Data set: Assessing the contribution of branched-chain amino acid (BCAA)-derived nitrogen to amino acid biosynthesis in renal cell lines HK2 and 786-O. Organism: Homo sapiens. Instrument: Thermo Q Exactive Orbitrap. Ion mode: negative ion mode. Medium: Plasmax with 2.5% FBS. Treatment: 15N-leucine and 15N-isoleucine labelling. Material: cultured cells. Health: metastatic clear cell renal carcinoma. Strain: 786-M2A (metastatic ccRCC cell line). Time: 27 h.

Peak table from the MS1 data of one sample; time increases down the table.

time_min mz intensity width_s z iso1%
5.07 285.093 9.8e4 17 - -
5.07 411.089 6.7e4 36 - -
5.09 429.153 1.9e5 15 1 25
5.11 436.992 1.4e5 28 - -
5.11 451.136 1.1e5 15 1 27
5.11 473.117 8.8e4 18 - -
5.11 180.033 8.2e4 26 - -
5.11 579.081 7.8e4 18 - -
5.11 149.045 7.8e4 33 - -
5.11 513.110 7.2e4 19 - -
5.13 103.999 3.7e5 9 - -
5.13 265.056 2.5e5 26 - -
5.13 288.060 1.6e5 24 1 14
5.13 476.985 8.4e4 29 - -
5.13 174.961 6.2e4 54 - -
5.15 146.965 3.8e5 10 - -
5.15 84.009 3.2e5 13 - -
5.15 204.079 6.9e4 20 - -
5.15 542.956 6.4e4 31 - -
5.17 117.055 6.6e4 10 - -
5.24 146.965 4.4e5 10 - -
5.24 105.019 1.8e5 12 - -
5.24 183.015 8.8e4 123 - -
5.24 117.068 5.9e4 8 - -
5.26 125.900 2.6e5 21 - -
5.26 310.901 1.3e5 45 - -
5.26 219.164 9.5e4 100 - -
5.28 103.999 4.0e5 24 - -
5.32 78.919 2.3e5 31 - -
5.32 242.078 5.5e4 12 - -
5.34 80.917 2.7e5 14 - -
5.34 96.977 2.4e5 55 - -
5.37 76.970 2.4e5 31 - -
5.39 116.928 4.8e5 21 - -
5.39 95.980 3.4e5 71 - -
5.39 117.068 2.1e5 9 - -
5.41 85.029 3.1e5 24 - -
5.41 140.919 2.7e5 9 - -
5.41 102.056 2.5e5 206 - -
5.41 146.082 7.7e4 23 - -
